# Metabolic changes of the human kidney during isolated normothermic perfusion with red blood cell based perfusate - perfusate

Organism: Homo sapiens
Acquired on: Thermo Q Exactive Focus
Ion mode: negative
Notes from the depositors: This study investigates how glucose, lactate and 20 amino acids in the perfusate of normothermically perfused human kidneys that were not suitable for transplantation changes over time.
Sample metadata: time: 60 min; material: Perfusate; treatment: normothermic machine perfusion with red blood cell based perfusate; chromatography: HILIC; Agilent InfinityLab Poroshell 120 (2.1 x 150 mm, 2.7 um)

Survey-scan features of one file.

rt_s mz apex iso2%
695 181.900 8.1e4 -
695 209.030 5.3e4 -
695 178.905 4.4e4 -
695 228.003 3.9e4 -
695 234.933 1.2e5 -
695 203.916 6.1e4 -
695 198.893 4.1e4 -
695 314.889 1.1e5 -
695 386.038 1.0e5 -
695 314.899 1.0e5 -
695 194.937 6.0e4 -
696 259.022 4.7e4 -
696 186.964 3.4e4 -
696 370.910 1.4e5 -
696 158.961 4.9e4 -
696 541.052 4.5e4 -
697 123.902 1.1e5 -
697 260.077 4.4e4 -
697 294.915 1.5e5 -
697 484.024 3.8e4 -
698 235.973 3.0e5 -
698 360.957 4.0e4 -
698 446.027 6.0e4 -
699 270.908 1.4e5 -
699 465.041 6.9e4 -
699 709.028 4.0e4 -
699 679.123 2.0e5 -
699 212.912 1.1e5 -
699 470.879 7.1e4 -
699 257.948 6.0e4 -
700 504.993 1.4e5 -
700 115.003 8.1e4 -
700 111.000 6.5e4 -
700 292.086 1.4e5 -
700 560.018 8.3e4 -
700 256.871 7.5e4 -
700 624.859 2.5e5 -
700 78.956 2.0e5 -
700 276.880 1.4e5 -
700 294.890 1.2e5 -
700 348.865 1.0e5 -
700 133.014 2.4e5 -
700 314.889 1.3e5 -
700 439.085 1.1e5 -
701 201.025 2.5e5 -
701 76.979 2.4e5 -
701 711.358 1.2e5 -
702 394.872 1.2e5 -
702 174.906 2.7e5 -
702 907.851 1.8e5 -
702 584.799 1.7e5 -
702 663.853 1.6e5 -
702 202.987 1.6e5 -
702 175.007 3.1e5 -
702 839.812 1.7e5 -
703 759.934 2.8e5 -
703 357.909 2.5e5 -
703 534.870 1.9e5 -
703 149.009 1.7e5 -
703 813.963 1.6e5 -
703 820.371 1.4e5 -
703 115.040 1.4e5 -
703 791.327 2.9e5 -
703 751.833 2.3e5 -
703 640.003 1.7e5 -
703 118.998 1.1e5 -
703 205.035 2.2e5 -
703 467.362 1.5e5 -
703 284.267 1.2e5 -
704 86.974 2.6e5 -
704 366.982 1.4e5 -
704 554.844 2.5e5 -
704 731.891 2.3e5 -
704 177.964 2.2e5 -
704 348.865 1.2e5 -
705 801.815 2.9e5 -
705 615.367 1.1e5 -
705 350.049 1.0e5 -
705 704.849 2.4e5 -
705 172.901 2.3e5 -
705 758.765 1.5e5 -
705 123.022 1.1e5 -
705 76.979 3.1e5 -
705 466.862 2.9e5 -
705 555.343 2.3e5 -
705 70.419 1.2e5 -
705 117.004 8.5e4 -
705 643.409 3.1e5 -
706 819.871 2.9e5 -
706 625.855 2.3e5 -
706 93.981 1.3e5 -
706 252.943 1.5e5 -
706 889.795 2.2e5 -
707 615.867 1.4e5 -
707 149.009 1.2e5 -
707 199.957 2.0e5 -
707 642.824 1.4e5 -
707 496.025 9.6e4 -
707 173.282 2.2e5 -
708 76.979 1.5e5 -
708 203.914 3.0e5 -
708 548.843 2.3e5 -
708 879.307 1.9e5 -
708 935.893 1.4e5 -
708 268.938 1.4e5 -
708 802.797 1.3e5 -
708 354.928 9.5e4 -
709 445.034 2.4e5 -
709 394.836 2.2e5 -
709 117.019 1.0e5 -
709 626.837 2.5e5 -
709 176.654 2.4e5 -
709 186.929 2.2e5 -
709 177.040 1.7e5 -
709 111.009 1.3e5 -
710 791.827 2.3e5 -
710 353.927 1.9e5 -
710 974.272 1.1e5 -
710 350.049 1.1e5 -
710 101.024 1.4e5 -
710 639.006 2.6e5 -
710 393.877 2.2e5 -
710 724.827 2.1e5 -
710 195.935 2.0e5 -
710 584.976 1.9e5 -
710 820.369 1.3e5 -
710 446.027 1.1e5 -
710 348.105 9.6e4 -
710 403.832 2.7e5 -
710 203.914 2.1e5 -
711 201.412 2.7e5 -
711 568.839 2.1e5 -
711 176.655 1.9e5 -
711 366.982 1.5e5 -
711 350.739 3.2e5 -
711 272.887 2.9e5 -
711 133.077 5.9e4 -
711 570.800 2.0e5 -
711 412.847 1.6e5 -
711 109.040 6.9e4 -
712 76.979 2.4e5 -
712 121.039 2.1e5 -
712 123.021 1.1e5 -
712 292.087 8.4e4 -
712 130.087 1.3e5 -
712 324.936 8.3e4 -
712 450.845 2.4e5 -
712 201.025 1.8e5 -
712 579.795 1.1e5 -
712 465.041 1.1e5 -
712 96.960 6.6e4 -
713 446.026 1.1e5 -
713 88.040 7.7e4 -
713 79.966 6.9e4 -
713 156.895 2.7e5 -
713 115.076 6.8e4 -
714 175.006 2.9e5 -
714 350.782 5.8e4 -
714 180.900 2.4e5 -
714 162.893 1.7e5 -
714 161.046 1.5e5 -
714 294.890 1.1e5 -
714 85.029 8.5e4 -
714 889.794 7.5e4 -
714 496.026 1.5e5 -
714 195.051 1.2e5 -
714 256.871 8.2e4 -
714 302.836 7.6e4 -
714 366.043 7.4e4 -
714 270.908 7.2e4 -
715 76.979 1.8e5 -
715 236.920 8.1e4 -
715 172.901 1.3e5 -
715 313.355 1.0e5 -
715 626.837 7.7e4 -
715 159.893 1.3e5 -
715 173.282 1.2e5 -
715 538.857 8.1e4 -
716 196.914 1.7e5 -
716 348.816 1.6e5 -
716 167.057 1.1e5 -
716 585.972 8.0e4 -
716 349.099 7.7e4 -
716 119.069 6.8e4 -
716 292.086 5.6e4 -
716 348.104 1.6e5 -
716 174.899 1.5e5 -
716 235.922 1.1e5 -
716 90.027 7.0e4 -
717 116.071 9.5e4 -
717 679.123 8.8e4 -
717 902.750 8.1e4 -
717 157.087 9.7e4 -
717 171.139 1.2e5 -
717 294.998 7.1e4 -
717 393.855 9.2e4 -
718 342.938 2.0e5 -
718 164.895 8.3e4 -
718 115.003 7.2e4 -
718 534.870 7.1e4 -
718 432.835 6.5e4 -
718 330.910 4.6e4 -
718 235.973 2.1e5 -
718 214.070 1.4e5 -
718 217.002 9.1e4 -
718 897.782 8.1e4 -
718 809.801 5.4e4 -
718 111.947 5.0e4 -
718 156.894 1.7e5 -
718 350.748 1.3e5 -
718 182.094 8.5e4 -
718 143.071 8.4e4 -
718 504.993 4.8e4 -
719 160.892 7.3e4 -
719 132.868 5.1e4 -
719 281.248 6.4e4 -
719 585.972 3.4e4 -
719 174.907 1.8e5 -
719 149.072 7.8e4 -
719 360.957 7.0e4 -
720 254.370 6.0e4 -
720 508.873 4.2e4 -
720 287.081 1.7e5 -
720 171.139 9.5e4 -
720 160.893 7.6e4 -
720 129.092 6.4e4 -
720 306.875 1.5e5 -
720 83.033 3.7e4 -
721 156.894 1.4e5 -
721 176.935 6.7e4 -
721 300.835 3.5e4 -
721 194.409 1.3e5 -
721 721.823 1.1e5 -
721 272.062 4.6e4 -
722 633.843 1.3e5 -
722 809.803 8.7e4 -
722 252.944 8.2e4 -
722 250.144 5.5e4 -
722 446.026 4.4e4 -
722 897.781 7.3e4 -
722 450.876 4.1e4 -
722 157.087 5.5e4 -
722 163.024 4.5e4 -
723 234.378 5.5e4 -
723 351.092 1.2e5 -
723 545.862 8.0e4 -
723 281.248 5.7e4 -
723 125.900 4.0e4 -
724 306.375 1.2e5 -
724 253.032 5.4e4 -
724 79.957 3.8e4 -
724 916.760 8.0e4 -
724 241.217 4.6e4 -
724 307.875 1.8e5 -
724 566.839 1.5e5 -
724 176.655 6.5e4 -
724 276.886 5.8e4 -
724 268.938 3.7e4 -
724 484.025 3.5e4 -
725 240.020 9.6e4 -
725 173.281 7.6e4 -
725 348.000 3.9e4 -
725 444.795 3.7e4 -
725 287.082 2.1e5 -
725 621.929 8.1e4 -
725 253.216 4.4e4 -
725 149.072 5.3e4 -
725 119.000 5.1e4 -
726 740.801 2.1e5 -
726 76.979 9.6e4 -
726 196.895 7.5e4 -
726 935.737 4.0e4 -
726 327.839 5.9e4 -
726 119.070 5.6e4 -
726 154.965 4.5e4 -
726 166.023 3.8e4 -
726 115.007 2.8e5 -
726 414.979 2.1e5 -
726 486.853 5.3e4 -
726 147.066 4.8e4 -
727 79.957 5.1e4 -
727 140.011 1.3e5 -
727 111.947 6.3e4 -
727 234.378 4.9e4 -
727 111.020 4.0e4 -
727 828.782 4.0e4 -
728 583.818 4.9e4 -
728 113.024 3.6e4 -
728 134.865 3.6e4 -
728 120.012 3.4e4 -
728 847.759 7.2e4 -
728 430.298 4.5e4 -
728 76.970 3.8e4 -
728 428.830 2.7e5 -
728 675.960 8.5e4 -
728 652.821 8.0e4 -
728 797.888 7.1e4 -
728 172.958 6.3e4 -
728 350.741 6.2e4 -
728 759.779 4.8e4 -
728 288.082 4.4e4 -
728 143.035 3.6e4 -
729 123.902 1.1e5 -
729 258.918 1.1e5 -
729 109.040 1.0e5 -
729 565.842 7.4e4 -
729 248.973 5.1e4 -
729 476.858 4.9e4 -
729 311.352 4.7e4 -
729 467.046 1.8e5 -
729 430.832 7.3e4 -
729 452.936 6.9e4 -
729 125.899 5.2e4 -
729 207.014 5.0e4 -
729 778.756 1.0e5 -
729 196.895 8.6e4 -
729 224.095 6.2e4 -
729 816.710 5.1e4 -
729 186.077 5.1e4 -
729 280.389 4.7e4 -
729 315.253 4.4e4 -
729 642.749 4.0e4 -
730 671.798 6.8e4 -
730 173.742 5.7e4 -
730 219.175 4.4e4 -
730 597.973 7.1e4 -
730 455.080 5.3e4 -
730 276.972 1.5e5 -
730 157.087 7.5e4 -
730 125.900 4.9e4 -
730 157.035 4.0e4 -
731 346.855 1.2e5 -
731 274.938 5.5e4 -
731 274.931 2.5e5 -
731 177.964 5.2e4 -
731 79.957 4.6e4 -
731 640.750 1.5e5 -
731 604.794 8.7e4 -
731 187.107 7.9e4 -
731 296.873 7.0e4 -
731 160.968 4.7e4 -
731 139.080 4.6e4 -
731 444.795 4.3e4 -
732 290.889 2.3e5 -
732 389.880 1.9e5 -
732 348.844 1.2e5 -
732 193.911 8.9e4 -
732 466.786 8.5e4 -
732 678.705 6.0e4 -
732 87.045 5.4e4 -
732 248.889 4.7e4 -
732 847.757 4.5e4 -
732 445.793 3.6e4 -
732 115.007 2.4e5 -
732 384.055 2.2e5 -
732 250.868 1.7e5 -
732 76.979 7.9e4 -
732 290.934 5.4e4 -
732 560.775 5.0e4 -
732 354.923 3.9e4 -
732 325.184 3.5e4 -
732 116.959 8.9e4 -
733 312.868 1.5e5 -
733 157.043 9.4e4 -
733 410.844 7.4e4 -
733 181.071 5.3e4 -
733 311.168 3.4e4 -
733 142.020 1.8e5 -
733 194.946 1.3e5 -
733 446.073 7.8e4 -
733 172.958 6.4e4 -
733 153.991 4.1e4 -
733 96.977 3.8e4 -
733 555.153 3.8e4 -
733 294.902 9.1e4 -
733 157.087 7.1e4 -
733 501.995 6.7e4 -
733 370.865 3.5e4 -
734 186.077 5.4e4 -
734 136.991 5.0e4 -
734 139.000 4.6e4 -
734 139.975 1.4e5 -
734 160.949 1.3e5 -
734 406.876 5.2e4 -
734 167.984 4.2e4 -
735 445.078 9.9e4 -
735 187.107 6.8e4 -
735 562.764 5.3e4 -
735 228.004 4.1e4 -
735 114.980 3.3e5 -
735 192.957 2.6e5 -
735 481.987 7.9e4 -
735 196.926 7.0e4 -
735 309.899 6.6e4 -
735 125.900 4.2e4 -
735 264.960 5.7e4 -
735 255.970 3.9e4 -
736 182.093 5.9e4 -
736 482.032 5.6e4 -
736 95.985 5.3e4 -
